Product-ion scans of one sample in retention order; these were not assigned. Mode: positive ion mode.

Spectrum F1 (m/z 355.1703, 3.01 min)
mz,intensity
80.946,300
202.109,238
229.131,232
273.954,195
293.138,999
294.135,220
295.206,345
311.950,165
325.157,263
331.146,156

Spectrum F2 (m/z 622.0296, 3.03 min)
mz,intensity
228.913,40
267.938,31
291.939,34
351.956,42
393.971,44
401.825,30
455.986,54
540.007,138
558.036,34
622.028,999

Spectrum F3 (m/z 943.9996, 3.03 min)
mz,intensity
228.123,142
436.736,162
448.996,196
456.138,191
563.053,174
581.836,179
711.075,128
800.465,179
862.814,113
943.992,999

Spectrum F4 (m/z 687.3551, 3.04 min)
mz,intensity
261.102,208
291.893,184
293.134,999
311.154,196
325.167,447
351.920,205
355.169,460
410.207,221
493.003,196
503.521,205

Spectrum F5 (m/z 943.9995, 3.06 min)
mz,intensity
381.089,521
383.109,861
471.679,829
497.120,999
517.966,500
546.818,563
644.855,978
777.900,606
827.335,574
845.936,659

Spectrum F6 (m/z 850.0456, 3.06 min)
mz,intensity
290.906,136
293.011,93
319.925,106
339.935,193
423.002,99
471.948,97
601.167,89
808.005,999
809.015,139
850.043,192

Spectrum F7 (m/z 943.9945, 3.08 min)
mz,intensity
228.107,146
305.255,144
322.082,159
756.835,154
791.045,169
791.723,187
819.693,156
852.832,212
883.410,184
943.997,999

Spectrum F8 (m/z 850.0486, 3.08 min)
mz,intensity
250.914,130
342.951,178
347.151,154
386.887,137
386.944,139
471.967,147
730.806,193
808.003,999
809.007,189
850.043,137

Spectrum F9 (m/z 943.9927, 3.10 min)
mz,intensity
228.127,192
365.999,305
517.814,259
551.770,268
557.933,280
639.698,318
677.936,184
711.980,242
733.026,222
944.003,999

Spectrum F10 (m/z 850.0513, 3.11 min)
mz,intensity
360.935,275
434.932,400
612.933,255
631.835,268
655.975,255
751.809,298
808.004,999
808.999,248
832.195,268
850.048,519

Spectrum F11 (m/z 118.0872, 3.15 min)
mz,intensity
100.110,102
118.087,999

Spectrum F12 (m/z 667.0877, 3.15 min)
mz,intensity
220.902,95
223.105,105
229.920,100
356.033,127
381.033,154
382.146,112
400.801,130
475.992,160
622.027,999
623.037,170

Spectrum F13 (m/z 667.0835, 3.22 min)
mz,intensity
370.771,195
419.864,188
478.996,210
527.907,220
539.999,262
558.978,185
607.958,178
622.025,999
623.015,292
659.841,180

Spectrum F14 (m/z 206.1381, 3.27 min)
mz,intensity
188.127,144
206.138,999

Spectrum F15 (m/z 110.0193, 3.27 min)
mz,intensity
87.003,999
110.017,133

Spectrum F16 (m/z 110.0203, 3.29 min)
mz,intensity
87.003,999
98.014,462
99.033,90

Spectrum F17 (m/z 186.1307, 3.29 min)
mz,intensity
97.100,236
99.062,241
118.943,338
121.052,342
145.104,819
158.144,379
163.116,999
168.105,486
168.136,328

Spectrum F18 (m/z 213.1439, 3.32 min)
mz,intensity
100.022,669
113.015,458
127.060,797
131.932,999
168.057,293
172.950,697
173.912,458
179.096,669
195.120,403
197.109,403

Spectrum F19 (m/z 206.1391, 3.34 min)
mz,intensity
170.123,299
188.128,305
206.141,999

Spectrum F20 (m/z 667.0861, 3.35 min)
mz,intensity
224.918,89
316.851,159
355.176,111
532.229,89
575.842,124
580.724,138
622.032,999
623.038,267
631.203,95
665.153,93

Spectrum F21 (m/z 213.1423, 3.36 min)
mz,intensity
127.032,54
138.058,76
171.986,93
172.951,15
179.108,90
186.096,94
195.129,189
197.113,53
213.139,999

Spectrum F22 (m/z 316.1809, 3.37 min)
mz,intensity
104.061,101
156.070,90
163.072,950
177.083,168
207.099,138
216.049,132
239.126,999
240.140,75
253.143,75
314.084,93

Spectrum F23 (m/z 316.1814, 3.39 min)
mz,intensity
163.073,999
164.075,114
177.088,120
207.095,59
239.124,680
283.153,57

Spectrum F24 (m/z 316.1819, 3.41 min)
mz,intensity
158.005,175
163.072,999
177.091,275
178.084,171
207.096,332
208.147,206
209.110,263
239.123,750
240.129,287
296.066,216

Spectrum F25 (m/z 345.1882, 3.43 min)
mz,intensity
163.073,348
177.089,999
207.098,509
239.127,500
269.143,218
282.251,107
283.154,176
284.149,120
305.267,97
315.185,192

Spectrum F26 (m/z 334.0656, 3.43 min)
mz,intensity
115.040,313
163.072,395
176.131,228
197.099,171
207.099,228
251.001,175
271.160,242
312.187,250
314.165,209
334.070,999

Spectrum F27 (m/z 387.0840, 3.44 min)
mz,intensity
135.063,135
139.023,141
141.091,92
151.072,98
167.023,110
193.103,285
250.899,131
346.079,108
385.185,121
387.088,999

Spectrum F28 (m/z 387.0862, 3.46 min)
mz,intensity
105.019,175
107.048,142
138.009,203
139.020,822
183.009,144
187.019,203
193.102,281
283.164,194
377.010,248
387.082,999

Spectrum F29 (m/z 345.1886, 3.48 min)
mz,intensity
139.081,242
163.074,999
177.097,305
177.132,377
207.099,359
207.119,398
212.065,365
269.141,401
283.156,311
327.314,278

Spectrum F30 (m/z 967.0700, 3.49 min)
mz,intensity
299.922,66
565.959,54
657.980,110
678.982,128
789.985,71
808.017,55
817.058,57
922.006,999
923.012,368
923.999,80

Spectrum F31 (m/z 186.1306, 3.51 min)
mz,intensity
127.090,135
128.952,202
139.116,100
145.926,123
161.979,102
163.114,335
163.937,92
164.115,157
181.945,88
186.128,999

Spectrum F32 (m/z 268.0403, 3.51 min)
mz,intensity
95.083,299
177.088,145
207.154,247
253.105,131
268.043,999

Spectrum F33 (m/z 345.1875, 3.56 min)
mz,intensity
100.076,548
163.070,464
177.086,999
183.126,199
207.091,572
227.111,202
239.129,530
265.031,254
269.136,629
311.192,273

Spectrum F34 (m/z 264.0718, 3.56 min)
mz,intensity
167.015,475
184.042,73
185.024,57
226.052,165
241.097,51
244.061,146
245.069,89
246.058,999
247.064,136
248.056,119

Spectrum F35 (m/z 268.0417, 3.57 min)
mz,intensity
97.102,116
127.064,48
175.999,75
177.093,96
193.123,82
243.996,62
249.159,67
266.123,46
266.167,117
268.043,999

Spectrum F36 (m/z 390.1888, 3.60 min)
mz,intensity
100.076,200
187.022,183
245.886,167
285.120,173
288.087,133
303.118,235
313.186,132
345.126,999
346.128,154
347.133,195

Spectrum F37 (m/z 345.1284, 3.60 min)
mz,intensity
100.076,586
142.099,105
177.087,134
177.101,155
207.117,97
239.124,229
269.132,102
286.095,261
318.968,94
345.128,999

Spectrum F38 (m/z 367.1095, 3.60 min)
mz,intensity
90.974,216
107.966,263
118.086,159
160.038,115
206.127,144
217.143,112
237.116,170
284.037,119
324.875,178
367.108,999

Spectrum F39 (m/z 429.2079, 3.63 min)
mz,intensity
158.001,350
241.177,337
297.207,356
360.225,458
367.160,999
368.173,611
393.154,471
405.260,344
427.204,375

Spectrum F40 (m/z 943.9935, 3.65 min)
mz,intensity
200.092,96
317.964,75
376.956,80
597.689,72
625.898,101
631.832,67
652.945,87
749.449,75
763.059,84
943.991,999

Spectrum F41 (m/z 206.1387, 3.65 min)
mz,intensity
76.077,230
95.045,260
170.117,119
184.978,209
206.136,999

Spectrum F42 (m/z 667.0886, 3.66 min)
mz,intensity
248.984,86
271.909,105
477.894,92
490.009,99
540.007,109
590.138,93
617.038,96
622.028,999
623.049,138
647.246,120

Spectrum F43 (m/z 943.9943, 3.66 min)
mz,intensity
156.040,98
228.191,132
235.896,115
301.074,91
419.959,100
435.483,139
498.025,94
598.989,111
942.007,108
943.987,999

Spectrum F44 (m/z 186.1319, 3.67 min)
mz,intensity
99.063,178
116.107,167
128.091,181
139.109,137
145.102,811
163.113,999
164.114,390
167.014,127
168.101,107
181.124,225

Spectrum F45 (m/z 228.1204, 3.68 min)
mz,intensity
95.089,647
128.951,819
165.134,999
169.088,565
181.955,778
185.042,622
186.951,761

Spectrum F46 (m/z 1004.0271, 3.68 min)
mz,intensity
83.024,156
328.044,164
624.697,126
660.337,212
865.071,133
904.027,143
943.903,143
943.997,999
944.990,564
946.009,181

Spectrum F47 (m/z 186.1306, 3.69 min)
mz,intensity
95.028,134
127.094,289
142.082,140
145.106,423
146.103,193
147.101,183
163.115,999
164.122,430
181.123,293
186.132,923

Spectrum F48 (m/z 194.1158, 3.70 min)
mz,intensity
133.069,192
135.004,73
135.045,153
147.112,32
194.119,999

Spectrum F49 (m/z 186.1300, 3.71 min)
mz,intensity
97.967,151
127.093,221
128.097,130
145.103,409
145.930,158
157.988,160
163.118,999
164.118,176
181.126,198
186.130,627

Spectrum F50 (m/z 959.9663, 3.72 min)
mz,intensity
196.095,377
337.177,275
413.839,275
540.898,170
691.989,181
709.871,200
774.978,151
821.597,177
919.555,309
959.961,999

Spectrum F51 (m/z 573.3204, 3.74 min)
mz,intensity
177.089,608
207.100,791
208.098,214
227.143,121
239.120,195
283.152,426
315.178,999
316.184,395
387.062,130
541.290,154

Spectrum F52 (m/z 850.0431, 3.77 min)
mz,intensity
227.110,211
227.912,196
228.131,196
388.998,180
471.222,187
598.311,170
695.706,175
756.243,161
808.004,999
810.012,220

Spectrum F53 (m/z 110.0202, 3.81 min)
mz,intensity
89.011,127
89.507,341
98.512,999
99.014,221

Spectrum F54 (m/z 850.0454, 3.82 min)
mz,intensity
228.123,164
349.903,223
359.913,213
408.987,171
418.816,166
452.930,154
462.954,171
473.873,161
807.997,999
809.001,235

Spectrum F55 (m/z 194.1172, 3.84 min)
mz,intensity
135.050,238
136.052,151
151.936,215
176.011,193
194.119,999

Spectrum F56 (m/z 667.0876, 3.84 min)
mz,intensity
208.103,154
241.172,158
325.899,158
415.962,145
422.993,158
427.088,162
446.857,204
455.985,195
622.037,999
623.033,393

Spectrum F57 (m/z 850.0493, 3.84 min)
mz,intensity
238.949,147
269.150,147
475.833,147
621.428,177
675.960,127
682.081,134
758.455,174
808.000,999
809.010,156
850.054,134

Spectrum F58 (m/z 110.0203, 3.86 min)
mz,intensity
78.000,966
86.007,949
99.013,275
99.862,308
101.017,216
110.020,999

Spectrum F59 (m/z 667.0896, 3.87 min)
mz,intensity
303.108,118
384.229,101
431.229,95
475.230,135
520.251,126
527.113,117
572.802,139
582.903,95
622.033,999
623.023,209

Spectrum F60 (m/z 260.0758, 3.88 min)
mz,intensity
120.082,220
121.065,227
166.033,218
167.017,694
184.046,363
185.023,242
227.133,230
240.072,347
258.082,389
260.073,999

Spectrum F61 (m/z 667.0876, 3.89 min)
mz,intensity
227.928,242
274.934,185
355.869,187
413.221,231
492.016,315
540.026,402
622.027,999
622.247,225
623.026,329
642.030,185

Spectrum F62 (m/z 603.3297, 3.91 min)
mz,intensity
177.087,999
187.092,349
207.101,598
239.128,380
257.147,332
283.153,622
315.179,895
316.177,532
413.209,657
571.307,747

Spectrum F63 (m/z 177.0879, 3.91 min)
mz,intensity
96.051,145
106.989,182
177.090,999

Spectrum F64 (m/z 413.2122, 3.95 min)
mz,intensity
177.089,38
239.961,39
257.164,33
264.076,36
307.075,32
327.166,45
380.150,47
388.141,39
411.208,50
413.208,999

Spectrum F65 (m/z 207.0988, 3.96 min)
mz,intensity
97.061,350
125.981,169
177.073,999
178.966,895
178.985,947
188.124,662
194.073,869

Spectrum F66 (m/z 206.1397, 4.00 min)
mz,intensity
163.972,410
170.121,999
177.093,657

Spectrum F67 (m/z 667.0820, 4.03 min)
mz,intensity
242.931,104
270.911,96
331.944,96
421.220,77
477.006,93
515.406,92
621.930,82
622.029,999
623.038,161
624.061,83

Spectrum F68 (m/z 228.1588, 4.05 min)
mz,intensity
136.089,75
141.093,77
154.072,102
172.097,109
182.148,63
188.071,18
209.154,99
228.156,999

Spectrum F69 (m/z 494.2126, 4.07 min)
mz,intensity
120.083,216
222.038,140
234.192,224
263.179,142
317.126,129
371.098,184
374.957,226
412.830,144
413.088,138
494.212,999

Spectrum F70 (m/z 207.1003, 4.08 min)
mz,intensity
96.090,951
105.050,818
137.049,830
143.996,999
146.070,999

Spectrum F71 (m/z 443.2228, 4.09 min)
mz,intensity
207.094,183
223.100,221
228.117,212
239.131,156
270.800,223
381.187,216
399.379,163
425.013,176
425.325,161
443.218,999

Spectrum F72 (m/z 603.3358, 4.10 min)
mz,intensity
163.070,999
177.091,788
208.096,465
239.124,671
257.131,622
315.172,651
316.126,450
325.171,421
388.164,411
508.265,401

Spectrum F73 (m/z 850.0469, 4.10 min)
mz,intensity
387.703,333
411.917,321
471.061,280
526.609,368
563.982,417
675.982,517
793.917,291
794.109,299
808.019,406
850.037,999

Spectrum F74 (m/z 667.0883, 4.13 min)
mz,intensity
141.063,199
195.085,188
265.952,268
331.953,246
403.124,229
540.004,381
573.784,199
588.920,168
622.037,999
623.026,315

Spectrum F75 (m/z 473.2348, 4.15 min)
mz,intensity
177.093,297
204.043,236
228.120,325
319.148,172
349.196,190
353.068,187
389.161,300
435.311,241
443.225,274
473.239,999

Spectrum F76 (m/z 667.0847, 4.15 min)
mz,intensity
267.943,106
287.148,93
289.952,121
360.202,104
394.999,104
498.170,101
541.905,101
553.048,96
622.027,999
623.027,117

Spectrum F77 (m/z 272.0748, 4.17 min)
mz,intensity
97.103,990
107.052,711
131.060,756
167.010,711
175.138,954
185.031,711
196.022,666
220.862,765
234.968,999
252.058,801

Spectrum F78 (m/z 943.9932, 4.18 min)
mz,intensity
209.100,273
227.081,192
309.097,245
518.960,203
608.990,173
653.426,248
689.364,167
797.030,225
887.916,186
943.992,999

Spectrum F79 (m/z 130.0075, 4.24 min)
mz,intensity
106.993,184
130.007,999

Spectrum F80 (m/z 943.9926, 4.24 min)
mz,intensity
405.924,188
560.114,188
579.836,223
601.144,215
732.785,188
771.866,156
803.374,229
860.588,220
879.639,297
944.006,999

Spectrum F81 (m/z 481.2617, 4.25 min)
mz,intensity
177.088,251
207.097,315
248.057,217
283.156,359
359.202,999
377.215,212
389.185,199
400.104,256
444.052,266
479.089,204

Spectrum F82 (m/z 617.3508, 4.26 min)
mz,intensity
165.090,224
177.089,439
195.100,593
207.097,531
253.140,235
271.150,575
283.152,481
359.202,297
585.320,999
586.323,375

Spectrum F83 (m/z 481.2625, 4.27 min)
mz,intensity
167.141,168
177.091,713
207.102,399
247.091,164
253.142,359
254.143,160
283.156,569
347.005,168
359.204,999
377.224,170

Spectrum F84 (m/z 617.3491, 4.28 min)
mz,intensity
177.085,470
195.097,270
207.101,999
271.149,653
283.149,634
284.150,330
359.110,178
359.202,290
585.328,805
586.318,261

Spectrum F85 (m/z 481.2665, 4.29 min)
mz,intensity
177.088,695
207.097,999
267.123,321
283.149,736
284.147,398
289.126,315
329.188,356
359.204,380
360.197,653
377.218,318

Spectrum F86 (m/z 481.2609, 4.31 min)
mz,intensity
157.084,299
177.090,999
178.092,334
207.092,470
283.152,452
359.208,975
360.219,332
377.206,219
390.241,208
407.229,210

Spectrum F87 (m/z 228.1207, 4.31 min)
mz,intensity
147.067,221
155.117,156
184.972,177
204.967,180
228.117,999

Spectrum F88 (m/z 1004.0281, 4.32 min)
mz,intensity
140.067,181
275.066,200
280.158,141
293.173,141
452.747,205
688.227,155
697.915,270
772.191,181
943.994,999
945.022,150

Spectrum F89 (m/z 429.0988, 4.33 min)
mz,intensity
139.021,193
167.014,453
169.026,117
184.041,119
196.044,120
203.033,154
226.071,182
386.072,117
422.270,124
429.094,999

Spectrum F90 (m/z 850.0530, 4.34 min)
mz,intensity
179.006,190
428.798,143
522.968,143
563.988,166
596.054,158
720.474,158
774.107,166
807.989,999
809.011,201
850.061,367

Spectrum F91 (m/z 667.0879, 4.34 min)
mz,intensity
163.074,111
207.099,139
229.921,123
288.991,122
319.023,114
393.084,108
476.773,102
560.985,104
622.029,999
662.939,100

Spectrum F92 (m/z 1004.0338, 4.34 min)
mz,intensity
461.840,159
513.772,129
565.646,133
705.110,126
716.918,128
842.306,109
944.000,999
944.148,120
944.976,166
945.727,135

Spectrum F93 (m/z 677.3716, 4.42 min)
mz,intensity
163.074,544
177.092,999
181.114,372
207.096,618
253.152,443
269.135,692
345.187,387
613.320,417
615.332,372
675.338,284

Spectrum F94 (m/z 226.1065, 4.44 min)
mz,intensity
80.946,331
109.100,487
115.104,403
142.979,506
145.931,999
186.956,506
196.094,674
200.973,511
201.999,553
207.995,559

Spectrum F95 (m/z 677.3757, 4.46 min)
mz,intensity
177.091,487
207.097,869
244.283,239
269.134,250
283.148,999
475.218,362
551.279,457
617.290,290
645.344,575
659.352,283

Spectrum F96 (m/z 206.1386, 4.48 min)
mz,intensity
115.059,999
170.113,999
184.971,467
188.123,986

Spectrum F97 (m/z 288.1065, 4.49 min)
mz,intensity
120.077,45
131.061,43
167.014,143
184.041,90
186.126,59
263.021,48
268.101,169
269.096,56
286.111,73
288.105,999

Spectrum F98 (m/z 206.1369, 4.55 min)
mz,intensity
82.907,44
102.048,150
117.932,157
188.126,136
206.140,999

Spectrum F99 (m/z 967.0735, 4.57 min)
mz,intensity
105.061,54
285.095,60
413.931,51
677.970,125
789.987,268
920.275,63
921.061,49
922.014,999
923.016,338
924.025,111

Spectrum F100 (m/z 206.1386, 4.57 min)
mz,intensity
165.046,329
188.124,146
206.136,999

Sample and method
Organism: Homo sapiens
Instrument: maXis
Preparation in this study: Saliva extracted with methanol-water (4:1); reverse-phase C18 LC-MS/MS, positive electrospray ionisation, maXis QTOF; features processed with MZmine2 and GNPS.
Sample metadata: dentition stage: Mixed; clinical group: healthy, caries free; material: saliva; method: C18 reverse phase, ESI positive, maXis; extract: methanol-water (4:1)
Study: Children Saliva
Tags: Saliva Childhood Caries Health
MassIVE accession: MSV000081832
